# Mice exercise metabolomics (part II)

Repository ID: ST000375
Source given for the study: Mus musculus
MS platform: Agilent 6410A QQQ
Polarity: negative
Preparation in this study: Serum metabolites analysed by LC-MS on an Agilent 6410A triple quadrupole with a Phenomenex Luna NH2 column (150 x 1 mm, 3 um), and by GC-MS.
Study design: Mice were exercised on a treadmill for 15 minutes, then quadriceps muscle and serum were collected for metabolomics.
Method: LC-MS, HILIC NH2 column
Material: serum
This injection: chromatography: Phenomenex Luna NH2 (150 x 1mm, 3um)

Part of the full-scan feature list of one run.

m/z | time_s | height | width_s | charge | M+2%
440.875 | 1118 | 1.1e3 | 84 | - | -
289.912 | 1119 | 1.2e3 | 27 | - | -
116.965 | 1119 | 9.4e2 | 29 | - | -
143.108 | 1119 | 9.2e2 | 7 | - | -
134.869 | 1120 | 8.4e2 | 25 | - | -
274.885 | 1121 | 1.1e3 | 94 | - | -
115.080 | 1121 | 9.1e2 | 38 | - | -
529.288 | 1121 | 6.9e2 | 11 | - | -
444.244 | 1122 | 9.9e2 | 13 | - | -
259.817 | 1122 | 7.3e2 | 11 | - | -
164.841 | 1123 | 9.5e2 | 58 | - | -
370.870 | 1123 | 9.0e2 | 7 | - | -
134.898 | 1124 | 1.1e3 | 20 | - | -
211.936 | 1124 | 8.4e2 | 15 | - | -
248.050 | 1124 | 8.1e2 | 21 | - | -
177.043 | 1124 | 8.1e2 | 13 | - | -
505.278 | 1125 | 7.9e2 | 19 | - | -
390.257 | 1125 | 7.5e2 | 56 | - | -
193.057 | 1126 | 1.0e3 | 54 | - | -
257.931 | 1127 | 1.4e3 | 8 | - | -
156.950 | 1127 | 1.0e3 | 35 | - | -
115.082 | 1127 | 8.5e2 | 7 | - | -
219.850 | 1128 | 1.6e3 | 13 | - | -
196.040 | 1128 | 1.3e3 | 11 | - | -
416.105 | 1128 | 1.1e3 | 10 | - | -
221.847 | 1128 | 1.1e3 | 20 | - | -
302.019 | 1128 | 1.0e3 | 8 | - | -
411.081 | 1128 | 8.2e2 | 17 | - | -
186.978 | 1128 | 7.3e2 | 16 | - | -
431.119 | 1129 | 1.8e3 | 10 | - | -
134.042 | 1129 | 1.7e3 | 4 | - | -
111.014 | 1129 | 1.1e3 | 8 | - | -
259.928 | 1129 | 1.0e3 | 10 | - | -
199.051 | 1129 | 1.0e3 | 7 | - | -
256.241 | 1129 | 9.2e2 | 21 | - | -
338.903 | 1129 | 8.6e2 | 5 | - | -
313.915 | 1129 | 8.2e2 | 6 | - | -
455.976 | 1129 | 7.8e2 | 9 | - | -
303.015 | 1129 | 7.4e2 | 9 | - | -
311.917 | 1130 | 1.1e3 | 7 | - | -
155.955 | 1130 | 9.8e2 | 4 | - | -
276.939 | 1130 | 8.3e2 | 5 | - | -
450.953 | 1130 | 7.8e2 | 10 | - | -
198.959 | 1131 | 1.4e3 | 23 | - | -
371.979 | 1131 | 1.1e3 | 9 | - | -
196.909 | 1133 | 1.4e3 | 16 | - | -
293.895 | 1133 | 9.4e2 | 73 | - | -
370.872 | 1134 | 1.0e3 | 37 | - | -
115.079 | 1134 | 7.8e2 | 6 | - | -
339.037 | 1134 | 7.1e2 | 12 | - | -
366.891 | 1135 | 1.7e3 | 20 | 1 | -
283.266 | 1135 | 1.6e3 | 15 | - | -
176.048 | 1135 | 1.4e3 | 6 | - | -
338.900 | 1136 | 1.3e3 | 11 | - | -
259.923 | 1136 | 1.3e3 | 18 | - | -
276.935 | 1136 | 9.4e2 | 27 | - | -
488.281 | 1136 | 7.3e2 | 4 | - | -
219.849 | 1137 | 1.8e3 | 82 | - | -
477.267 | 1137 | 1.1e3 | 87 | - | -
209.070 | 1137 | 1.1e3 | 34 | - | -
501.267 | 1137 | 1.1e3 | 59 | - | -
335.799 | 1137 | 9.7e2 | 18 | - | -
248.975 | 1138 | 1.8e3 | 18 | - | -
290.911 | 1138 | 1.0e3 | 22 | - | -
333.804 | 1138 | 9.6e2 | 19 | - | -
152.988 | 1138 | 8.0e2 | 9 | - | -
519.276 | 1138 | 7.9e2 | 20 | - | -
444.245 | 1140 | 9.0e2 | 20 | - | -
214.917 | 1141 | 1.8e3 | 19 | - | -
195.813 | 1141 | 1.7e3 | 19 | - | -
208.074 | 1141 | 1.3e3 | 114 | - | -
311.912 | 1141 | 1.2e3 | 12 | - | -
134.893 | 1141 | 8.2e2 | 15 | - | -
209.066 | 1141 | 8.1e2 | 11 | - | -
488.288 | 1142 | 1.0e3 | 7 | - | -
705.994 | 1142 | 8.2e2 | 124 | - | -
141.020 | 1143 | 8.3e2 | 21 | - | -
294.897 | 1145 | 8.1e2 | 8 | - | -
473.280 | 1145 | 7.0e2 | 9 | - | -
501.275 | 1145 | 7.0e2 | 7 | - | -
290.913 | 1146 | 1.4e3 | 10 | - | -
289.919 | 1146 | 1.2e3 | 8 | - | -
199.806 | 1147 | 9.3e2 | 10 | - | -
352.863 | 1147 | 8.1e2 | 43 | - | -
177.043 | 1147 | 7.0e2 | 14 | - | -
177.047 | 1148 | 7.8e2 | 13 | - | -
335.908 | 1149 | 1.4e3 | 26 | - | -
195.036 | 1149 | 8.9e2 | 13 | - | -
157.126 | 1150 | 1.7e3 | 18 | - | -
311.915 | 1150 | 1.2e3 | 20 | - | -
134.868 | 1150 | 8.7e2 | 9 | - | -
59.017 | 1150 | 8.5e2 | 19 | - | -
325.025 | 1151 | 1.2e3 | 22 | - | -
380.908 | 1151 | 8.9e2 | 37 | - | -
193.060 | 1152 | 1.1e3 | 15 | - | -
260.924 | 1153 | 9.2e2 | 11 | - | -
295.002 | 1153 | 8.0e2 | 10 | - | -
365.896 | 1153 | 7.6e2 | 23 | - | -
318.891 | 1153 | 7.1e2 | 75 | - | -
440.879 | 1154 | 1.2e3 | 14 | - | -
501.273 | 1154 | 1.1e3 | 10 | - | -
209.069 | 1154 | 8.2e2 | 11 | - | -
397.868 | 1154 | 7.7e2 | 61 | - | -
442.874 | 1155 | 1.0e3 | 15 | - | -
488.288 | 1155 | 8.8e2 | 9 | - | -
398.864 | 1155 | 8.1e2 | 11 | - | -
174.062 | 1155 | 7.6e2 | 18 | - | -
59.017 | 1156 | 1.1e3 | 18 | - | -
447.281 | 1156 | 7.9e2 | 17 | - | -
156.953 | 1157 | 9.4e2 | 7 | - | -
366.889 | 1158 | 1.7e3 | 12 | - | -
477.268 | 1158 | 1.2e3 | 20 | - | -
372.973 | 1158 | 1.1e3 | 15 | - | -
444.246 | 1158 | 9.6e2 | 16 | - | -
195.037 | 1158 | 8.0e2 | 8 | - | -
372.978 | 1159 | 1.2e3 | 31 | - | -
249.043 | 1160 | 1.5e3 | 11 | - | -
248.978 | 1161 | 1.7e3 | 8 | - | -
259.925 | 1161 | 1.3e3 | 47 | - | -
165.026 | 1161 | 1.0e3 | 10 | - | -
121.036 | 1161 | 8.7e2 | 18 | - | -
401.913 | 1162 | 2.0e3 | 9 | - | -
194.913 | 1162 | 1.8e3 | 29 | - | -
261.065 | 1162 | 1.3e3 | 7 | - | -
221.850 | 1162 | 1.0e3 | 4 | - | -
479.891 | 1162 | 9.0e2 | 6 | - | -
212.934 | 1162 | 8.8e2 | 18 | - | -
276.941 | 1162 | 7.1e2 | 8 | - | -
157.128 | 1163 | 1.7e3 | 41 | - | -
227.951 | 1163 | 1.5e3 | 5 | - | -
314.908 | 1164 | 1.8e3 | 37 | - | -
149.972 | 1164 | 1.0e3 | 8 | - | -
515.292 | 1164 | 7.1e2 | 12 | - | -
293.891 | 1164 | 6.9e2 | 8 | - | -
195.818 | 1165 | 1.7e3 | 15 | - | -
488.284 | 1165 | 1.1e3 | 6 | - | -
155.951 | 1165 | 1.0e3 | 15 | - | -
331.921 | 1166 | 7.9e2 | 26 | - | -
503.280 | 1168 | 1.8e3 | 64 | 1 | -
268.907 | 1168 | 9.5e2 | 19 | - | -
193.062 | 1168 | 8.4e2 | 7 | - | -
250.988 | 1168 | 7.6e2 | 10 | - | -
257.932 | 1169 | 1.7e3 | 14 | - | -
186.979 | 1169 | 8.0e2 | 7 | - | -
259.823 | 1169 | 7.6e2 | 9 | - | -
198.959 | 1170 | 1.2e3 | 35 | - | -
115.081 | 1170 | 8.6e2 | 38 | - | -
449.300 | 1170 | 8.6e2 | 9 | - | -
248.054 | 1170 | 7.4e2 | 13 | - | -
199.176 | 1170 | 7.0e2 | 8 | - | -
263.058 | 1170 | 7.0e2 | 8 | - | -
366.896 | 1171 | 1.5e3 | 8 | - | -
208.076 | 1171 | 1.2e3 | 31 | - | -
337.904 | 1172 | 1.6e3 | 29 | - | -
248.980 | 1172 | 1.5e3 | 6 | - | -
256.243 | 1172 | 8.6e2 | 7 | - | -
141.022 | 1172 | 8.1e2 | 22 | - | -
352.862 | 1173 | 7.2e2 | 22 | - | -
197.042 | 1174 | 1.7e3 | 27 | - | -
311.914 | 1174 | 1.4e3 | 8 | - | -
325.024 | 1174 | 1.3e3 | 24 | - | -
195.814 | 1175 | 1.5e3 | 10 | - | -
143.112 | 1175 | 1.0e3 | 74 | - | -
193.056 | 1175 | 9.0e2 | 12 | - | -
259.817 | 1175 | 9.0e2 | 8 | - | -
477.265 | 1175 | 8.9e2 | 16 | - | -
214.919 | 1176 | 1.8e3 | 26 | - | -
221.846 | 1176 | 1.2e3 | 36 | - | -
211.934 | 1176 | 9.4e2 | 10 | - | -
276.933 | 1176 | 9.0e2 | 10 | - | -
470.255 | 1176 | 7.3e2 | 16 | - | -
208.073 | 1177 | 1.1e3 | 11 | - | -
162.843 | 1178 | 1.7e3 | 26 | - | -
261.060 | 1178 | 1.1e3 | 28 | - | -
365.891 | 1178 | 8.3e2 | 13 | - | -
397.867 | 1178 | 8.0e2 | 17 | - | -
505.284 | 1178 | 8.0e2 | 5 | - | -
248.976 | 1179 | 1.8e3 | 59 | - | -
196.905 | 1179 | 1.4e3 | 9 | - | -
289.913 | 1179 | 1.3e3 | 24 | - | -
199.807 | 1179 | 9.3e2 | 8 | - | -
115.077 | 1179 | 7.4e2 | 4 | - | -
325.021 | 1180 | 1.3e3 | 36 | 1 | -
338.901 | 1180 | 1.1e3 | 34 | - | -
417.081 | 1180 | 7.4e2 | 33 | - | -
194.910 | 1181 | 1.4e3 | 19 | - | -
332.918 | 1181 | 1.3e3 | 15 | - | -
212.931 | 1181 | 9.2e2 | 9 | - | -
263.054 | 1181 | 9.0e2 | 17 | - | -
248.047 | 1181 | 7.1e2 | 11 | - | -
461.272 | 1182 | 1.2e3 | 38 | - | -
380.909 | 1182 | 9.8e2 | 20 | - | -
294.895 | 1182 | 7.8e2 | 45 | - | -
331.926 | 1182 | 7.4e2 | 9 | - | -
366.892 | 1183 | 1.8e3 | 71 | - | -
444.238 | 1183 | 8.2e2 | 8 | - | -
293.894 | 1183 | 8.1e2 | 37 | - | -
186.977 | 1183 | 8.0e2 | 9 | - | -
370.874 | 1183 | 8.0e2 | 8 | - | -
196.994 | 1183 | 7.4e2 | 6 | - | -
313.913 | 1184 | 1.1e3 | 29 | - | -
268.905 | 1184 | 1.1e3 | 80 | - | -
276.937 | 1184 | 7.6e2 | 6 | - | -
209.069 | 1185 | 9.4e2 | 18 | - | -
339.037 | 1185 | 8.7e2 | 66 | - | -
414.878 | 1185 | 7.3e2 | 31 | - | -
194.940 | 1186 | 1.2e3 | 10 | - | -
155.951 | 1186 | 1.2e3 | 39 | - | -
488.286 | 1186 | 1.1e3 | 23 | - | -
261.063 | 1186 | 1.1e3 | 5 | - | -
230.920 | 1186 | 8.3e2 | 13 | - | -
272.888 | 1187 | 1.3e3 | 50 | - | -
257.927 | 1188 | 1.9e3 | 20 | - | -
433.295 | 1188 | 1.6e3 | 11 | - | -
199.809 | 1188 | 1.1e3 | 15 | - | -
477.268 | 1188 | 1.0e3 | 34 | - | -
333.801 | 1188 | 8.7e2 | 36 | - | -
352.859 | 1188 | 8.1e2 | 20 | - | -
314.910 | 1189 | 1.9e3 | 32 | - | -
705.992 | 1189 | 8.7e2 | 57 | - | -
141.020 | 1189 | 8.4e2 | 27 | - | -
293.898 | 1189 | 8.0e2 | 9 | - | -
116.966 | 1190 | 9.9e2 | 60 | - | -
115.080 | 1190 | 7.6e2 | 27 | - | -
440.872 | 1192 | 1.2e3 | 8 | - | -
199.811 | 1192 | 1.0e3 | 8 | - | -
259.820 | 1192 | 8.5e2 | 13 | - | -
174.064 | 1192 | 7.8e2 | 16 | - | -
331.924 | 1192 | 7.0e2 | 15 | - | -
397.872 | 1193 | 8.3e2 | 8 | - | -
337.901 | 1194 | 1.9e3 | 72 | - | -
211.937 | 1194 | 1.1e3 | 30 | - | -
195.037 | 1194 | 8.5e2 | 53 | - | -
505.278 | 1194 | 8.2e2 | 56 | - | -
299.826 | 1195 | 1.8e3 | 8 | - | -
171.143 | 1195 | 9.0e2 | 94 | - | -
395.871 | 1195 | 8.2e2 | 25 | - | -
249.041 | 1196 | 1.6e3 | 40 | - | -
198.960 | 1196 | 1.1e3 | 18 | - | -
332.922 | 1197 | 1.3e3 | 48 | - | -
209.068 | 1197 | 1.0e3 | 6 | - | -
335.800 | 1197 | 9.3e2 | 39 | - | -
365.896 | 1197 | 8.1e2 | 8 | - | -
290.912 | 1199 | 1.0e3 | 26 | - | -
318.891 | 1199 | 7.9e2 | 25 | - | -
230.921 | 1199 | 7.4e2 | 20 | - | -
352.863 | 1200 | 9.4e2 | 24 | - | -
209.072 | 1200 | 9.2e2 | 36 | - | -
299.823 | 1201 | 1.9e3 | 95 | - | -
162.842 | 1202 | 1.9e3 | 53 | - | -
503.280 | 1202 | 1.9e3 | 95 | - | -
186.978 | 1202 | 8.3e2 | 19 | - | -
253.021 | 1202 | 7.2e2 | 61 | - | -
365.892 | 1202 | 7.1e2 | 12 | - | -
461.275 | 1203 | 1.4e3 | 63 | - | -
272.885 | 1203 | 1.3e3 | 10 | - | -
372.974 | 1203 | 8.9e2 | 39 | - | -
444.247 | 1203 | 8.5e2 | 15 | - | -
250.983 | 1203 | 7.1e2 | 24 | - | -
338.902 | 1204 | 1.1e3 | 30 | - | -
208.078 | 1204 | 1.0e3 | 10 | - | -
488.289 | 1204 | 8.4e2 | 22 | - | -
329.932 | 1204 | 7.8e2 | 17 | - | -
314.908 | 1205 | 1.7e3 | 10 | - | -
197.040 | 1205 | 1.2e3 | 8 | - | -
880.024 | 1205 | 9.2e2 | 163 | - | -
143.110 | 1205 | 8.0e2 | 15 | - | -
285.104 | 1206 | 1.3e3 | 13 | - | -
488.283 | 1206 | 9.5e2 | 35 | - | -
366.992 | 1206 | 8.1e2 | 5 | - | -
198.956 | 1207 | 1.1e3 | 10 | - | -
449.294 | 1207 | 1.0e3 | 46 | - | -
290.907 | 1207 | 9.3e2 | 11 | - | -
370.872 | 1208 | 8.8e2 | 35 | - | -
339.043 | 1208 | 7.6e2 | 17 | - | -
177.041 | 1209 | 7.3e2 | 11 | - | -
442.871 | 1210 | 1.1e3 | 72 | - | -
199.807 | 1210 | 1.0e3 | 20 | - | -
259.818 | 1210 | 8.1e2 | 20 | - | -
318.888 | 1210 | 7.3e2 | 17 | - | -
489.283 | 1211 | 1.5e3 | 60 | - | -
248.048 | 1211 | 7.5e2 | 17 | - | -
195.040 | 1211 | 7.5e2 | 8 | - | -
397.873 | 1212 | 8.7e2 | 11 | - | -
193.058 | 1212 | 7.8e2 | 10 | - | -
156.954 | 1213 | 1.0e3 | 11 | - | -
199.812 | 1215 | 9.0e2 | 10 | - | -
293.897 | 1215 | 7.5e2 | 15 | - | -
325.021 | 1217 | 8.7e2 | 5 | - | -
157.131 | 1218 | 1.5e3 | 10 | - | -
261.061 | 1218 | 1.4e3 | 26 | - | -
211.933 | 1218 | 9.5e2 | 9 | - | -
174.062 | 1218 | 8.4e2 | 53 | - | -
294.890 | 1218 | 7.3e2 | 11 | - | -
518.851 | 1218 | 7.3e2 | 32 | - | -
283.268 | 1219 | 1.7e3 | 40 | - | -
329.925 | 1219 | 9.2e2 | 31 | - | -
143.115 | 1219 | 8.2e2 | 6 | - | -
198.958 | 1220 | 1.2e3 | 60 | - | -
285.099 | 1220 | 9.9e2 | 9 | - | -
489.281 | 1221 | 1.5e3 | 60 | - | -
444.244 | 1222 | 8.2e2 | 60 | - | -
518.855 | 1222 | 7.9e2 | 4 | - | -
174.064 | 1222 | 7.7e2 | 7 | - | -
335.906 | 1223 | 1.7e3 | 66 | - | -
313.912 | 1223 | 1.4e3 | 48 | - | -
134.897 | 1223 | 9.6e2 | 22 | - | -
366.890 | 1225 | 1.7e3 | 18 | - | -
338.903 | 1226 | 1.1e3 | 9 | - | -
372.972 | 1226 | 7.1e2 | 7 | - | -
249.040 | 1227 | 1.5e3 | 13 | - | -
156.949 | 1227 | 1.1e3 | 24 | - | -
259.924 | 1228 | 1.6e3 | 25 | - | -
261.059 | 1228 | 1.3e3 | 4 | - | -
221.846 | 1228 | 1.1e3 | 36 | - | -
339.037 | 1228 | 7.0e2 | 11 | - | -
433.299 | 1229 | 1.7e3 | 112 | 1 | -
208.076 | 1229 | 1.2e3 | 19 | - | -
177.044 | 1229 | 7.4e2 | 25 | - | -
256.241 | 1229 | 7.2e2 | 40 | - | -
274.886 | 1231 | 1.1e3 | 15 | - | -
212.935 | 1231 | 9.9e2 | 9 | - | -
518.851 | 1231 | 8.2e2 | 12 | - | -
143.112 | 1233 | 1.0e3 | 26 | - | -
193.061 | 1233 | 9.6e2 | 9 | - | -
333.803 | 1233 | 8.5e2 | 41 | - | -
176.984 | 1234 | 7.7e2 | 14 | - | -
197.043 | 1235 | 1.0e3 | 14 | - | -
221.849 | 1235 | 8.8e2 | 19 | - | -
335.800 | 1235 | 8.8e2 | 76 | - | -
325.024 | 1236 | 9.4e2 | 21 | - | -
199.810 | 1236 | 8.7e2 | 11 | - | -
398.866 | 1236 | 8.3e2 | 37 | - | -
199.173 | 1236 | 7.2e2 | 9 | - | -
414.878 | 1237 | 1.0e3 | 52 | - | -
263.059 | 1237 | 7.3e2 | 8 | - | -
395.873 | 1238 | 8.4e2 | 33 | - | -
194.910 | 1239 | 1.6e3 | 27 | - | -
276.934 | 1239 | 9.6e2 | 6 | - | -
444.243 | 1239 | 9.5e2 | 11 | - | -
365.895 | 1239 | 8.3e2 | 37 | - | -
197.811 | 1240 | 1.9e3 | 124 | - | -
194.939 | 1240 | 9.9e2 | 26 | - | -
370.871 | 1241 | 9.7e2 | 41 | - | -
350.863 | 1241 | 7.4e2 | 27 | - | -
352.860 | 1242 | 7.5e2 | 13 | - | -
196.909 | 1243 | 1.7e3 | 23 | - | -
338.901 | 1243 | 1.4e3 | 58 | - | -
116.966 | 1243 | 1.2e3 | 13 | - | -
211.935 | 1243 | 1.1e3 | 25 | - | -
318.888 | 1243 | 8.1e2 | 5 | - | -
294.896 | 1243 | 7.3e2 | 29 | - | -
313.915 | 1244 | 1.2e3 | 20 | - | -
186.977 | 1244 | 9.8e2 | 31 | - | -
191.025 | 1244 | 9.4e2 | 13 | - | -
173.082 | 1245 | 7.1e2 | 77 | - | -
248.976 | 1246 | 1.3e3 | 43 | - | -
208.074 | 1247 | 1.3e3 | 50 | - | -
261.059 | 1247 | 1.2e3 | 13 | - | -
256.242 | 1247 | 8.4e2 | 32 | - | -
352.864 | 1247 | 8.2e2 | 9 | - | -
152.945 | 1247 | 7.6e2 | 6 | - | -
230.920 | 1248 | 1.2e3 | 81 | - | -
177.041 | 1248 | 7.7e2 | 14 | - | -
477.267 | 1249 | 1.2e3 | 103 | - | -
293.894 | 1249 | 9.0e2 | 57 | - | -
370.876 | 1249 | 7.1e2 | 8 | - | -
390.255 | 1249 | 7.0e2 | 24 | - | -
333.807 | 1250 | 7.8e2 | 15 | - | -
195.815 | 1251 | 1.5e3 | 25 | - | -
285.103 | 1251 | 1.2e3 | 12 | - | -
325.022 | 1251 | 1.0e3 | 16 | - | -
449.293 | 1251 | 8.6e2 | 111 | - | -
219.850 | 1252 | 1.6e3 | 75 | - | -
186.979 | 1252 | 9.3e2 | 15 | - | -
318.892 | 1253 | 8.1e2 | 12 | - | -
152.941 | 1253 | 7.4e2 | 15 | - | -
705.993 | 1254 | 8.0e2 | 18 | - | -
253.016 | 1254 | 7.5e2 | 9 | - | -
162.845 | 1255 | 1.5e3 | 10 | - | -
156.952 | 1255 | 1.1e3 | 15 | - | -
209.069 | 1257 | 9.2e2 | 32 | - | -
488.286 | 1257 | 8.4e2 | 76 | - | -
176.049 | 1258 | 1.9e3 | 112 | - | -
155.950 | 1258 | 1.5e3 | 71 | - | -
439.880 | 1258 | 8.3e2 | 55 | - | -
290.914 | 1258 | 8.0e2 | 7 | - | -
162.841 | 1259 | 1.3e3 | 9 | - | -
141.019 | 1259 | 7.2e2 | 33 | - | -
274.884 | 1260 | 1.1e3 | 18 | - | -
193.057 | 1260 | 1.0e3 | 15 | - | -
395.871 | 1260 | 1.0e3 | 50 | - | -
352.864 | 1260 | 7.3e2 | 6 | - | -
196.908 | 1261 | 1.4e3 | 67 | - | -
285.103 | 1261 | 1.2e3 | 9 | - | -
115.081 | 1261 | 1.1e3 | 71 | - | -
444.249 | 1261 | 7.0e2 | 7 | - | -
314.908 | 1262 | 1.8e3 | 6 | - | -
332.920 | 1262 | 1.4e3 | 44 | - | -
331.920 | 1262 | 9.7e2 | 44 | - | -
